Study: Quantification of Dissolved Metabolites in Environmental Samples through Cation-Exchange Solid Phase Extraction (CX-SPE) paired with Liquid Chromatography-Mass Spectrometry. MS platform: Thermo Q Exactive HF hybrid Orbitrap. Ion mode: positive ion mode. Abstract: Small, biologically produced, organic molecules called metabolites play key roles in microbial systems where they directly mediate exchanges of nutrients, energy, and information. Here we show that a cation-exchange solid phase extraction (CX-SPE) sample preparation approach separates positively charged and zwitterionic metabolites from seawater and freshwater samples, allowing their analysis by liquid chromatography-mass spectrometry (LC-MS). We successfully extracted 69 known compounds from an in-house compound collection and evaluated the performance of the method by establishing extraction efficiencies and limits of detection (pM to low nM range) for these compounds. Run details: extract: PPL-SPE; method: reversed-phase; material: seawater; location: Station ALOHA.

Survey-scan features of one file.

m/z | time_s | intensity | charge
225.196 | 495 | 6.8e6 | 1
228.196 | 506 | 2.3e6 | 1
276.015 | 513 | 2.5e6 | 1
195.102 | 526 | 1.1e6 | 1
104.031 | 529 | 7.9e5 | -
274.274 | 530 | 9.1e5 | 1
314.185 | 537 | 2.6e6 | 1
135.097 | 537 | 9.5e5 | 1
192.096 | 537 | 8.7e5 | 1
274.274 | 543 | 9.4e6 | 1
167.013 | 543 | 1.0e7 | -
230.248 | 544 | 8.0e5 | 1
382.057 | 547 | 1.9e6 | 1
290.269 | 553 | 1.1e6 | 1
253.123 | 563 | 1.3e6 | 1
241.174 | 565 | 7.0e5 | -
382.057 | 565 | 6.0e5 | -
164.067 | 572 | 8.3e5 | -
460.270 | 575 | 3.0e6 | 1
432.239 | 575 | 2.1e6 | 1
415.212 | 575 | 2.1e6 | 1
149.060 | 584 | 5.9e5 | 1
188.564 | 585 | 6.4e5 | -
352.306 | 586 | 7.3e5 | 1
317.211 | 587 | 1.4e6 | 1
396.332 | 588 | 7.3e5 | 1
102.034 | 598 | 2.8e7 | -
317.211 | 598 | 9.5e5 | 1
238.615 | 601 | 7.6e5 | 2
315.196 | 601 | 4.1e6 | 1
302.306 | 608 | 1.3e6 | 1
139.018 | 612 | 1.2e7 | -
277.180 | 614 | 6.1e5 | 1
297.059 | 618 | 2.0e6 | 1
116.053 | 618 | 1.1e6 | 1
235.170 | 629 | 7.0e5 | 1
302.154 | 631 | 6.0e5 | 1
432.260 | 634 | 7.5e5 | 1
277.217 | 634 | 6.3e5 | 1
405.054 | 635 | 8.0e5 | -
163.075 | 640 | 7.6e5 | 1
405.054 | 645 | 8.2e5 | 1
302.154 | 647 | 1.8e6 | 1
295.227 | 647 | 7.8e5 | -
389.112 | 651 | 6.0e5 | 1
482.406 | 656 | 6.8e5 | 1
313.144 | 656 | 3.5e6 | 1
149.023 | 656 | 2.1e6 | 1
358.202 | 656 | 1.5e6 | 1
335.126 | 656 | 7.5e5 | 1
91.055 | 657 | 7.1e5 | 1
438.380 | 657 | 8.3e5 | 1
394.353 | 658 | 6.2e5 | 1
252.139 | 662 | 1.0e6 | 2
306.291 | 670 | 7.5e5 | -
306.291 | 679 | 1.6e6 | 1
390.285 | 680 | 6.4e5 | 1
123.041 | 702 | 7.1e5 | -
420.332 | 713 | 1.5e6 | 1
425.288 | 713 | 1.1e6 | 1
94.046 | 719 | 9.0e5 | -
102.536 | 729 | 2.5e6 | -
110.020 | 731 | 3.9e6 | -
198.011 | 732 | 8.8e5 | -
382.311 | 735 | 2.6e6 | 1
406.217 | 735 | 1.8e6 | 1
284.295 | 738 | 1.9e6 | 1
123.049 | 742 | 2.0e6 | -
180.045 | 743 | 2.5e6 | -
310.311 | 752 | 2.6e6 | 1
228.196 | 763 | 7.4e5 | 1
338.342 | 763 | 8.1e5 | 1
336.326 | 766 | 6.1e5 | 1
122.547 | 769 | 1.7e7 | -
312.326 | 776 | 9.6e5 | -
338.342 | 777 | 2.1e6 | 1
338.342 | 785 | 4.9e7 | 1
250.188 | 785 | 1.6e6 | 2
675.677 | 785 | 8.1e5 | 1
229.675 | 785 | 6.0e5 | 2
208.040 | 785 | 3.2e6 | -
391.285 | 786 | 6.6e5 | 1
364.358 | 791 | 1.3e6 | 1
366.374 | 808 | 9.8e5 | 1
340.358 | 809 | 6.4e5 | 1
366.374 | 815 | 8.5e5 | 1
531.409 | 833 | 8.2e5 | 1
536.166 | 855 | 8.3e5 | 1
537.536 | 865 | 1.3e6 | 1
532.440 | 877 | 6.7e6 | 1
515.414 | 877 | 3.7e6 | 1
537.396 | 877 | 3.4e6 | 1
560.472 | 877 | 1.6e6 | 1
512.505 | 878 | 1.0e6 | 1
610.185 | 884 | 6.6e5 | 1
565.568 | 886 | 1.2e6 | 1
92.037 | 892 | 7.6e5 | -
663.455 | 892 | 1.4e6 | 1
680.481 | 892 | 1.1e6 | 1
708.512 | 892 | 5.9e5 | 1
540.536 | 914 | 9.1e5 | 1
100.113 | 942 | 4.9e6 | -
144.982 | 1074 | 5.8e5 | -
111.092 | 1078 | 2.0e7 | -
152.118 | 1078 | 8.5e5 | -
165.114 | 1078 | 2.1e6 | -
110.020 | 1078 | 1.0e6 | -
